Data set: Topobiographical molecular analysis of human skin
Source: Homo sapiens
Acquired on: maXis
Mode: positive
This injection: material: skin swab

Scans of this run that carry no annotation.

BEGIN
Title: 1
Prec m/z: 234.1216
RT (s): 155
#m/z	INTENSITY
232.1225	7
232.0346	7
223.0945	7
218.1051	18
217.1050	100
215.1983	7
215.0238	5
214.0304	7
209.9979	8
205.0724	6
199.1236	7
199.0957	7
191.0668	7
189.0851	7
189.0468	9
183.0995	7
182.0921	7
179.0093	8
176.0108	9
174.0775	10
173.0787	41
160.9868	9
155.0671	19
143.1032	8
129.0589	7
113.0589	9
111.0433	11
105.0319	7
END

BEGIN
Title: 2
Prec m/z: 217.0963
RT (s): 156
#m/z	INTENSITY
201.1418	5
201.1136	6
199.0926	14
195.0456	6
189.0839	9
177.0437	5
175.0731	6
174.0823	11
173.0800	100
165.1274	6
160.0876	7
157.0857	6
156.0764	7
155.0675	41
155.0391	6
154.0381	6
131.0807	7
129.0521	6
120.0773	6
116.0614	7
115.0719	6
113.9621	6
111.0423	38
105.0666	7
105.0312	12
101.0589	7
100.0336	6
97.9901	6
END

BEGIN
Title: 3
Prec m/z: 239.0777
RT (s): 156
#m/z	INTENSITY
237.0883	22
233.0321	23
223.1272	22
222.1127	21
220.9912	22
220.0995	22
219.1360	24
217.0895	22
202.1186	22
199.0635	25
198.0185	21
195.0585	27
189.0950	44
179.0652	31
166.0946	24
163.0738	100
159.0654	22
157.0657	24
156.0905	29
130.0788	26
121.0990	33
121.0618	22
115.0484	21
113.0061	23
111.0805	21
110.0645	24
109.1022	27
105.0332	72
END

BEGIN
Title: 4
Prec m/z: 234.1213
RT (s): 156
#m/z	INTENSITY
234.1178	6
225.1006	9
219.0684	6
218.1092	19
218.0132	8
217.1048	100
216.1151	6
215.2275	8
215.1255	6
215.0715	8
199.0959	23
195.9564	7
194.9364	6
178.9987	7
177.1071	7
173.1109	7
173.0778	31
159.0729	6
156.0806	9
151.1060	6
149.0601	6
149.0043	6
143.1082	7
116.0528	6
111.0422	14
107.0788	8
105.0333	8
104.9810	6
END

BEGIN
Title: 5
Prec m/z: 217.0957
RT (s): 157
#m/z	INTENSITY
201.1115	4
199.0961	12
199.0592	4
198.0184	4
196.9428	3
187.0973	4
187.0762	4
181.0446	3
174.0822	5
173.0788	100
169.1110	4
156.0702	4
155.0700	31
151.0277	5
145.0699	4
144.9621	3
141.0842	3
131.0852	3
129.0539	11
125.0202	4
123.1135	3
111.0428	27
106.0333	5
104.0602	4
102.0601	4
99.0458	4
96.0845	3
95.0844	3
END

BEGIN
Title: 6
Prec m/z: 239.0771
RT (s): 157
#m/z	INTENSITY
237.1962	20
230.1034	20
221.1051	20
219.0986	19
201.0177	20
199.0876	19
197.0795	34
197.0265	25
196.1373	31
195.0751	19
193.0146	19
181.0767	21
175.1151	38
175.0756	18
164.0779	20
163.0738	100
161.0650	22
154.0603	23
149.0940	24
147.0497	31
145.0675	18
143.1058	33
132.0567	18
131.0875	21
126.0605	22
115.0803	21
105.0343	61
91.0559	28
END

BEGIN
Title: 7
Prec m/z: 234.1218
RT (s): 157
#m/z	INTENSITY
232.1375	7
218.1452	8
218.1099	19
217.1054	100
209.0625	6
205.0744	8
201.1079	7
200.0983	8
195.0945	6
193.0750	8
193.0560	8
192.0932	9
191.0173	7
174.0792	12
173.0773	22
158.0739	7
155.0681	26
149.9887	9
141.0666	7
137.0959	8
129.0603	7
129.0220	7
125.0924	8
117.0702	7
113.0610	6
111.0433	18
108.0423	7
96.9595	7
END

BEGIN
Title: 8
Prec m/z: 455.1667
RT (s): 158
#m/z	INTENSITY
452.2178	8
419.2063	7
373.1438	8
372.0960	7
368.1564	7
345.1429	6
322.0376	8
289.0691	9
281.0867	8
270.0901	7
267.1509	8
258.0657	7
257.0766	9
240.0914	20
239.0863	100
237.0524	8
236.1197	8
234.0925	11
203.0127	8
181.0489	8
173.1240	7
163.0747	9
161.0095	9
159.1331	9
129.1011	9
114.0568	7
END

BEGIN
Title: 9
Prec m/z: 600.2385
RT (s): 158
#m/z	INTENSITY
483.1489	7
419.1675	6
403.1338	6
366.1416	6
365.1321	22
343.1490	11
337.1042	13
323.1518	7
309.1118	8
268.1250	15
267.1216	40
253.1318	8
249.1099	100
237.9839	7
233.1090	7
233.0795	6
221.1183	9
218.0940	11
207.0666	7
205.0827	7
193.0810	6
187.0823	7
181.0473	12
179.0518	6
174.0714	7
159.0796	12
128.9972	7
124.9891	7
END

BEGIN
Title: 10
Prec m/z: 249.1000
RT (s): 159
#m/z	INTENSITY
231.1408	43
231.1060	43
220.1290	41
219.0995	100
210.0556	41
209.1144	43
206.0865	41
204.0713	71
202.0862	64
189.0888	43
187.0723	83
185.0498	47
173.0543	53
168.0683	48
167.1365	43
163.0738	41
159.0777	47
157.0634	48
151.0816	55
145.0654	40
144.0551	43
143.0457	62
142.1063	40
129.0672	67
128.9882	43
127.0420	40
117.0595	41
91.0559	45
END

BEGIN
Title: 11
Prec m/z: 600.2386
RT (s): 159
#m/z	INTENSITY
523.1437	8
431.1521	7
405.1752	7
381.1748	9
365.1321	33
304.1093	7
287.1153	7
283.1572	8
283.0836	8
269.1271	11
268.1229	26
267.1207	76
266.1089	10
250.1119	30
249.1109	100
247.0365	7
219.1014	13
219.0655	8
206.0295	8
198.0661	7
197.1271	8
190.0925	7
187.0725	10
161.0930	8
145.0628	15
129.0676	9
125.0625	8
98.9806	10
END

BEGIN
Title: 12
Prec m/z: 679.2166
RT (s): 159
#m/z	INTENSITY
677.4167	4
577.1512	4
463.5639	4
403.1259	4
367.1437	3
366.1363	20
365.1339	100
360.9290	5
360.1363	4
345.9898	3
345.1102	4
339.1052	4
338.1103	14
337.1030	38
314.3456	5
302.0430	5
266.0862	3
249.1171	4
243.0963	4
237.0096	4
234.0165	3
229.0341	3
179.0546	4
164.0780	4
152.0852	4
123.0386	3
121.0816	4
98.9746	4
END

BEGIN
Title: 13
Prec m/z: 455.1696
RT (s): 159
#m/z	INTENSITY
453.2839	7
434.6600	6
412.1494	7
393.1411	7
390.6654	6
382.1108	6
343.1022	11
334.0935	7
319.0974	6
314.1130	6
313.1918	6
296.0197	6
295.1003	7
295.0729	6
241.0942	6
240.0872	6
239.0872	100
238.1102	7
227.0903	11
222.1839	7
203.0978	6
173.0325	6
156.1079	6
152.0361	6
144.0492	7
142.9656	6
121.0312	6
120.0817	6
END

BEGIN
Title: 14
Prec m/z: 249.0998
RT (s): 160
#m/z	INTENSITY
231.0993	100
221.1180	61
219.0963	41
210.0786	38
204.0796	63
189.0893	48
188.0831	33
187.0744	65
172.0557	33
171.1025	33
162.0987	34
161.0965	44
159.0776	41
158.0989	32
158.0764	30
157.0626	44
151.1109	32
144.0556	34
141.0662	39
132.0567	30
131.0875	39
129.0646	28
128.0603	60
116.0593	55
115.0535	33
105.0666	28
103.0567	30
102.0461	28
END

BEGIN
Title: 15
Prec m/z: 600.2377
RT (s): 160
#m/z	INTENSITY
560.5408	4
453.1314	5
436.1685	4
365.1321	14
360.1814	6
283.1490	7
269.1259	6
268.1228	15
267.1208	45
251.1224	7
250.1143	15
249.1100	100
234.0849	7
231.0979	5
226.1816	4
206.0906	5
205.0005	4
204.0778	7
191.0805	4
189.0879	6
187.0736	11
181.0446	4
163.0743	8
159.0792	7
144.0576	4
143.0820	5
130.0697	4
129.0688	6
END

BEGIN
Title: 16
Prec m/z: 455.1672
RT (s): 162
#m/z	INTENSITY
453.2160	8
449.7436	6
437.1171	6
415.0482	10
380.1971	6
368.0762	8
365.1261	7
353.1713	6
325.0953	6
307.0947	6
304.0468	6
292.1329	6
283.1538	6
280.0710	6
241.1040	6
240.0872	22
239.0873	100
231.0665	6
225.0707	6
210.1535	5
183.0404	6
181.0473	8
166.0638	7
163.0721	6
153.0576	6
151.0386	11
141.0512	6
128.9859	7
END

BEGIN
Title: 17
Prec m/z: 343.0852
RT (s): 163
#m/z	INTENSITY
341.1877	5
341.1450	2
325.0889	9
306.0225	3
303.0803	2
297.0432	2
271.1333	3
243.1550	2
240.9681	2
214.1904	2
205.0802	2
202.1157	2
199.0603	5
192.1097	2
182.0510	2
181.0477	33
173.0324	2
168.0681	2
164.0773	15
163.0737	100
162.9401	2
155.0668	6
137.0215	2
132.1016	3
126.9505	2
121.0268	3
105.0314	19
104.9606	3
END

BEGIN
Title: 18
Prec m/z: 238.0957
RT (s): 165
#m/z	INTENSITY
238.0990	15
236.0983	7
220.0936	7
220.0376	7
218.9948	7
199.1027	6
195.9119	6
193.1046	17
192.1000	65
190.0623	6
189.0916	11
179.0785	7
170.1598	6
166.0849	24
163.0745	43
155.1059	8
149.0615	11
139.0724	6
133.0731	6
123.0430	7
121.0861	9
120.0791	100
119.0143	7
107.0835	6
106.0327	6
105.0322	17
103.0533	11
99.0795	8
END

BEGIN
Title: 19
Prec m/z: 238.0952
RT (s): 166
#m/z	INTENSITY
228.0993	8
226.9388	6
219.1031	14
213.0877	6
200.2293	6
199.0747	6
198.0605	6
195.0363	7
194.1156	6
193.1063	10
192.1005	84
188.9757	5
188.0831	6
179.0572	6
177.1257	6
176.0662	5
166.0842	19
163.0738	38
160.9793	5
155.0391	7
153.0699	6
131.0420	5
128.0573	6
121.0839	9
121.0607	6
120.0795	100
105.0314	22
103.0529	11
END

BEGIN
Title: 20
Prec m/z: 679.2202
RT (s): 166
#m/z	INTENSITY
461.1527	3
416.2400	4
367.1349	5
366.1357	16
365.1340	100
341.1953	6
339.1345	4
339.1052	5
338.1028	13
337.1041	42
335.1772	6
322.0948	3
301.1073	5
289.1401	4
283.0945	4
248.0906	3
233.0139	3
209.0540	3
195.0613	4
192.0657	4
167.1031	3
165.0657	3
151.0400	3
145.0580	3
144.0540	4
121.0881	3
120.0882	3
114.0674	3
END

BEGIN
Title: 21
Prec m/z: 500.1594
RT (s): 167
#m/z	INTENSITY
460.7556	6
419.1451	6
360.1059	6
343.0988	19
325.0917	15
313.1404	7
313.0918	5
297.1665	5
295.0761	5
273.1010	7
271.1005	5
265.1237	5
231.0544	5
209.1522	5
208.9849	6
198.9203	6
189.0139	6
182.0552	9
181.0475	100
167.0464	5
160.1353	5
155.0737	7
153.0521	10
138.0287	5
133.0983	7
133.0616	6
112.9828	6
110.0339	5
END

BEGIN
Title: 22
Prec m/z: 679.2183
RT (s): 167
#m/z	INTENSITY
614.8151	5
512.1832	4
498.6760	4
382.1067	4
367.2260	4
367.1727	4
367.1345	6
366.1368	17
365.1343	100
351.2087	4
338.1041	17
337.1013	53
335.1453	4
335.0898	4
328.1782	4
317.0513	4
265.1334	6
258.0816	4
222.0682	5
187.0701	4
179.0704	4
170.0016	4
165.0150	4
163.0670	4
151.0375	6
149.0576	4
140.0447	4
119.0837	4
END

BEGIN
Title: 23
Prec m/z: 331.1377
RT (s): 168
#m/z	INTENSITY
313.1390	4
295.1302	8
288.1268	3
287.1235	8
279.1533	4
277.1230	4
255.0993	6
254.0859	4
253.1186	6
253.0824	3
251.1066	3
249.1312	4
237.0947	4
227.1040	5
219.0751	4
211.0722	7
207.1044	5
207.0647	3
197.0572	4
195.0771	6
189.0887	4
179.0823	4
151.0707	6
151.0357	4
150.0615	12
149.0581	100
137.0572	9
105.0329	23
END

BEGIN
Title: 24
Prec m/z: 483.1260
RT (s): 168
#m/z	INTENSITY
446.2128	4
362.1270	3
343.0978	19
325.0883	16
321.1639	4
283.1589	4
283.0776	4
277.0876	4
267.1495	6
249.0810	3
241.0678	10
231.0659	8
229.1483	4
207.0604	6
206.0435	3
199.0576	11
182.0503	15
181.0476	100
161.0498	3
160.9943	3
153.0530	11
151.0364	9
132.0590	4
125.0551	7
124.9824	3
110.0351	4
94.0317	3
91.0540	4
END

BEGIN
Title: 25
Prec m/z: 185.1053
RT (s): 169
#m/z	INTENSITY
183.1022	37
183.0512	61
173.0977	46
169.0904	46
165.0905	72
163.1152	42
161.9670	40
159.9707	44
158.0989	35
154.0628	40
145.9282	37
143.9919	40
141.9604	47
141.0866	39
139.1122	58
137.0959	37
137.0588	35
135.0805	42
133.0478	39
131.0852	39
125.0580	100
121.1010	40
118.9405	47
115.9693	37
114.9695	35
109.0655	44
97.9661	100
95.0486	35
END

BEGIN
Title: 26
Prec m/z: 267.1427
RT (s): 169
#m/z	INTENSITY
265.1431	22
265.0492	9
250.1127	23
249.1088	100
247.0840	9
232.1042	9
231.1006	10
229.1213	9
221.0791	9
210.1909	9
204.0792	8
181.1248	9
177.1653	9
172.0530	9
166.0919	8
165.0226	8
159.1104	8
159.0778	16
155.0514	11
145.0627	9
134.0703	8
131.0534	9
128.0618	15
121.0662	9
120.0555	9
113.0272	8
110.9736	9
99.0577	9
END

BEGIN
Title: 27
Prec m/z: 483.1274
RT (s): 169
#m/z	INTENSITY
440.2651	9
364.7082	9
364.1124	9
359.1331	9
343.0951	23
342.1101	9
341.0776	9
326.1033	9
325.0938	49
324.1102	11
267.1489	11
250.0736	9
249.1281	9
231.0653	9
205.0090	10
199.0586	8
185.1135	29
183.0517	11
182.0526	12
181.0480	100
173.0768	10
165.1320	10
153.1215	9
153.0551	15
140.0462	16
137.0611	15
123.0055	8
98.8619	8
END

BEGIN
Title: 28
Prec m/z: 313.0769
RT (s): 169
#m/z	INTENSITY
295.1396	8
295.0802	12
293.0782	9
277.1228	11
271.2627	8
237.0912	11
224.8798	8
219.0848	14
202.1064	9
202.0704	9
194.0657	9
193.0975	10
179.1023	8
167.0696	9
165.0661	8
164.0612	8
160.9868	8
152.0066	8
151.0358	19
149.0580	100
137.0633	9
134.0634	8
127.0334	9
127.0020	10
108.0567	10
108.0154	8
106.0368	9
105.0315	41
END

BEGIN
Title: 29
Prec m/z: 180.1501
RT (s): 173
#m/z	INTENSITY
178.0912	8
164.1357	20
163.1315	100
162.0354	8
162.0050	10
161.0598	42
159.9366	8
157.0569	8
154.0762	9
153.0541	7
147.0412	17
146.0365	17
145.0176	16
139.1193	10
136.0490	10
128.0461	10
123.0408	16
119.0483	16
117.0315	8
108.0630	8
107.0689	61
107.0475	8
106.0716	8
102.1023	9
101.0937	14
100.9884	8
89.0654	9
83.0809	8
END

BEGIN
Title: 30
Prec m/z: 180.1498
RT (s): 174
#m/z	INTENSITY
165.1329	8
164.1340	11
163.1311	100
163.0290	5
161.0565	10
154.0719	9
150.0618	5
147.0404	31
145.0139	9
133.0656	4
129.0243	5
128.0595	4
127.0962	5
127.0715	6
126.0449	6
121.0946	4
119.1076	4
119.0434	4
118.0388	5
109.1071	5
108.0721	4
107.9927	4
107.0689	53
107.0464	4
105.0666	4
101.0957	8
100.9884	5
95.0854	5
END

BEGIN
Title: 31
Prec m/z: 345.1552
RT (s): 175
#m/z	INTENSITY
330.1332	6
325.0845	8
319.1019	7
311.1226	7
309.1075	6
307.0912	6
301.0954	6
265.1223	6
206.0722	8
194.0020	5
189.0741	6
185.1128	80
182.0706	5
165.0542	6
164.0793	7
163.1316	13
163.0748	100
151.0753	8
145.0603	5
140.0448	8
137.0600	13
133.0672	5
109.0644	5
106.0354	8
105.0322	39
103.0527	9
97.9940	6
94.0414	8
END

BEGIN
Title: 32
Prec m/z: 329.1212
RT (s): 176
#m/z	INTENSITY
329.1246	11
319.0866	12
313.1294	11
311.1238	63
310.0858	12
301.1295	17
293.1181	17
292.1015	11
291.0976	45
286.2751	15
275.1040	20
251.1030	12
249.0851	13
241.0872	22
238.0909	10
237.0906	42
235.0882	15
233.0935	11
227.0645	11
212.0759	10
211.0729	33
209.0911	13
199.0725	10
181.0649	23
163.0738	10
149.0581	100
137.0574	18
105.0310	22
END

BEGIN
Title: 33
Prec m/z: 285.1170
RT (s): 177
#m/z	INTENSITY
283.1190	91
265.2485	49
244.2383	49
243.2388	51
231.0967	49
216.2028	49
209.1087	65
208.0749	70
207.1038	58
201.0064	67
198.0689	51
191.1767	51
180.0322	67
165.0891	100
165.0201	44
155.1084	49
153.0183	44
149.1353	53
137.1286	49
125.1292	63
121.0990	46
117.0939	58
115.0526	46
110.9988	51
110.0666	49
107.0835	53
97.0986	44
97.0634	56
END

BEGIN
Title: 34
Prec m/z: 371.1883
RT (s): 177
#m/z	INTENSITY
369.2210	13
341.0997	8
337.1164	8
294.1855	8
286.2737	8
265.0840	8
228.1233	8
228.0693	8
227.1394	9
219.0654	8
210.1494	13
209.1501	35
192.1414	8
191.1395	38
190.1226	10
181.0741	8
163.1467	8
160.1303	8
138.0988	8
137.0946	61
133.0984	100
131.0807	13
122.0718	8
121.0627	9
117.0660	7
107.0863	8
95.0835	10
91.0559	9
END

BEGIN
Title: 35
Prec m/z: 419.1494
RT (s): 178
#m/z	INTENSITY
401.1543	28
383.1495	30
371.1453	12
369.1349	16
351.1204	21
333.1071	13
331.1117	13
330.1044	22
323.1238	14
299.0786	13
271.0940	15
269.0766	17
265.1021	34
247.0945	15
236.0961	17
235.0952	51
217.0840	54
208.0476	15
206.0872	17
205.0827	100
191.0626	16
190.0598	21
174.0610	15
173.0590	50
168.0682	15
167.0699	19
145.0620	43
117.0677	14
END

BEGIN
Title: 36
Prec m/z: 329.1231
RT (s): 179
#m/z	INTENSITY
312.1283	24
311.1244	100
309.1107	34
294.1154	18
293.1135	37
292.1045	19
291.1020	48
276.1118	13
275.1050	29
265.1187	13
263.1027	24
249.0911	14
241.0802	14
238.0923	13
237.0897	56
225.0876	13
219.0786	17
212.0765	13
211.0744	43
202.0768	22
199.0734	17
194.0717	14
191.0822	17
189.0685	13
183.0785	15
165.0679	15
149.0580	80
105.0307	23
END

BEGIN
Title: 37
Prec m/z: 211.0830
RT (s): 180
#m/z	INTENSITY
209.0784	100
194.0529	13
193.1234	10
192.0682	15
191.0679	58
181.0870	21
178.0563	12
177.0522	100
176.0410	9
167.0337	9
163.0729	11
159.0328	9
157.1206	11
157.0558	9
157.0309	9
153.0547	16
150.0636	24
149.0577	42
147.0450	14
145.0277	31
134.0343	15
133.1121	9
121.0631	16
119.0445	9
117.0335	9
107.0465	14
105.0318	17
103.0527	15
END

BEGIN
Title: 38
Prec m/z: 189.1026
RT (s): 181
#m/z	INTENSITY
187.1192	7
187.0729	6
175.0349	7
172.1059	7
171.1011	29
167.9736	6
164.0460	7
157.9016	6
154.0949	7
146.0630	6
143.0845	6
135.0775	9
133.1076	7
129.0289	6
125.0941	100
119.0501	8
118.0684	8
111.0806	9
108.0878	6
107.0841	13
102.0451	4
101.0355	8
98.9845	7
97.1011	20
END

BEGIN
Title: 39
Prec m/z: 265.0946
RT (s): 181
#m/z	INTENSITY
263.1269	9
249.1481	8
249.0635	7
247.0919	10
245.0640	11
229.1430	6
227.1274	6
225.1034	7
218.0853	7
217.0843	20
214.0856	6
209.1157	24
206.0922	11
205.2083	6
205.0836	100
203.0679	16
193.0837	11
191.0614	10
190.0614	8
179.1795	7
174.0589	6
173.0579	54
161.0574	7
145.0620	8
130.0392	6
128.0619	6
115.0514	10
98.9845	7
END

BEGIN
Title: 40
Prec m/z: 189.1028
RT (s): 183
#m/z	INTENSITY
187.0891	5
178.0635	9
173.1030	5
172.0988	6
171.1017	40
168.0836	5
167.9780	9
165.9767	5
153.0897	16
143.1027	6
135.0814	12
127.0962	7
126.0976	23
125.0951	100
113.9909	8
111.0784	6
107.0842	18
98.1042	12
97.0998	34
94.0703	6
92.0527	6
91.0518	8
END

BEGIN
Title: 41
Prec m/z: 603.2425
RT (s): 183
#m/z	INTENSITY
600.2685	4
417.1445	6
416.1666	19
415.1620	100
367.1513	4
365.1349	26
337.1067	7
316.1033	4
281.0833	6
269.1335	4
263.0763	17
261.1060	7
246.0704	8
245.0675	47
241.0762	4
237.0095	4
228.0620	7
227.1544	4
227.0576	26
225.1452	4
213.0397	4
210.0525	8
209.0460	21
208.8412	4
196.1067	4
189.0194	5
163.0717	4
143.1058	4
END

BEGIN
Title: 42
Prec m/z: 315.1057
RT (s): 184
#m/z	INTENSITY
313.1167	5
304.1267	7
281.1602	7
272.2707	5
272.2051	5
253.1486	5
237.0954	5
236.0129	6
233.1415	5
231.0848	5
223.0294	6
202.0396	5
195.1197	6
189.0906	6
187.1110	6
182.0788	6
177.0878	6
161.1030	5
150.0599	8
149.1354	6
149.0584	100
142.0685	5
135.0413	5
133.0609	8
132.9562	6
108.0176	5
107.0472	21
105.0319	35
END

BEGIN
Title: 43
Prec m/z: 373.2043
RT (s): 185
#m/z	INTENSITY
355.0797	9
309.1120	10
302.0915	9
240.0865	12
232.1862	10
212.1689	30
211.1666	100
194.1613	20
193.1544	22
187.1002	11
179.0648	23
175.1466	17
168.1070	9
151.1061	8
151.0572	10
150.0650	9
149.0569	11
137.0994	14
135.1152	30
133.1019	9
133.0840	16
123.1063	10
123.0807	8
122.0615	9
110.1021	8
109.1012	9
95.0855	8
93.0685	9
END

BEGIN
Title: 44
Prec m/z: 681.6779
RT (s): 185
#m/z	INTENSITY
677.3498	3
572.2138	3
552.1986	3
525.1513	3
524.1677	3
523.1804	3
437.1258	3
381.2239	3
367.2026	4
367.1430	7
366.1362	49
365.1334	100
355.1284	3
352.1241	5
351.1209	6
339.1755	3
339.1080	3
338.1059	16
337.1019	53
313.0992	3
243.1008	3
238.1681	3
228.1355	3
187.1464	3
183.0082	3
147.0475	4
131.0808	3
120.0185	3
END

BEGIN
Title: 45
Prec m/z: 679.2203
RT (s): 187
#m/z	INTENSITY
514.1781	3
418.0750	4
396.2056	3
366.1372	17
365.1320	100
363.2136	3
353.2016	3
351.0334	3
348.1562	3
343.0925	4
339.1000	3
338.1058	16
337.1028	59
331.1778	3
327.2027	3
326.0816	3
322.1943	3
289.0790	4
279.1266	4
258.0846	3
243.0911	3
243.0495	4
189.0399	4
185.1308	4
181.0488	7
163.0685	6
141.0204	3
139.0348	4
END

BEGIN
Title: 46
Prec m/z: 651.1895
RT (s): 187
#m/z	INTENSITY
608.1973	3
598.2701	3
583.1508	3
495.0064	3
473.1928	4
365.1348	5
351.1191	4
343.1404	3
341.1919	3
339.1781	3
339.1071	4
338.1426	3
338.1039	19
337.1596	3
337.1027	100
324.1279	3
323.1300	3
321.1117	4
315.1635	3
310.1608	3
308.1512	5
307.1497	15
271.0775	3
265.0750	3
258.0782	3
248.1436	3
183.1263	3
177.1017	3
END

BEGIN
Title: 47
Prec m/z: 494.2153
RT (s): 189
#m/z	INTENSITY
494.2202	11
482.7953	11
460.9822	10
407.1638	10
383.1610	11
334.1082	11
316.1582	12
315.1566	73
297.1455	100
294.1005	9
278.0420	10
258.0786	12
256.1054	11
217.1424	9
213.0283	9
191.1034	10
190.9598	9
177.0894	12
167.0708	11
165.0870	11
163.0697	9
151.0383	25
149.0561	16
135.0677	9
134.0674	14
133.0642	35
108.0522	10
107.0473	86
END

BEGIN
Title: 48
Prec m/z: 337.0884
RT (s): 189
#m/z	INTENSITY
335.2131	35
335.1814	100
321.3211	33
302.1571	29
292.1841	28
289.0693	36
283.1559	33
267.0924	33
261.0897	29
259.1305	28
258.0818	31
257.2442	26
247.1053	32
243.0375	36
236.9332	28
220.0996	32
210.0902	28
207.1354	26
204.0538	35
195.0975	26
193.1198	28
181.0715	32
179.0014	26
166.0926	33
136.0413	31
129.0515	28
120.0752	26
119.0426	35
END

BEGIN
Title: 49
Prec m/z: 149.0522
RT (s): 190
#m/z	INTENSITY
110.0082	5
109.0982	6
107.0485	6
106.0361	9
105.0654	6
105.0328	100
95.0893	5
END

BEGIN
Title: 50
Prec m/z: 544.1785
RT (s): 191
#m/z	INTENSITY
440.1154	9
380.1701	6
357.1918	6
344.1037	18
343.1001	41
338.1089	9
337.1010	100
325.0881	13
315.1107	6
293.1056	8
287.1502	7
275.0859	6
233.0778	13
200.0605	8
199.0570	28
197.1047	6
191.0723	6
185.0801	19
182.0501	13
181.0477	98
173.0926	6
171.0609	5
165.0917	5
153.0563	15
149.0569	16
139.0396	7
115.0399	5
110.0335	6
END

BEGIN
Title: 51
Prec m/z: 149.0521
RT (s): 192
#m/z	INTENSITY
137.0424	2
133.0983	3
130.0062	3
121.0268	3
111.1140	2
110.0081	3
106.0357	20
105.0324	100
103.0487	2
97.0614	2
END
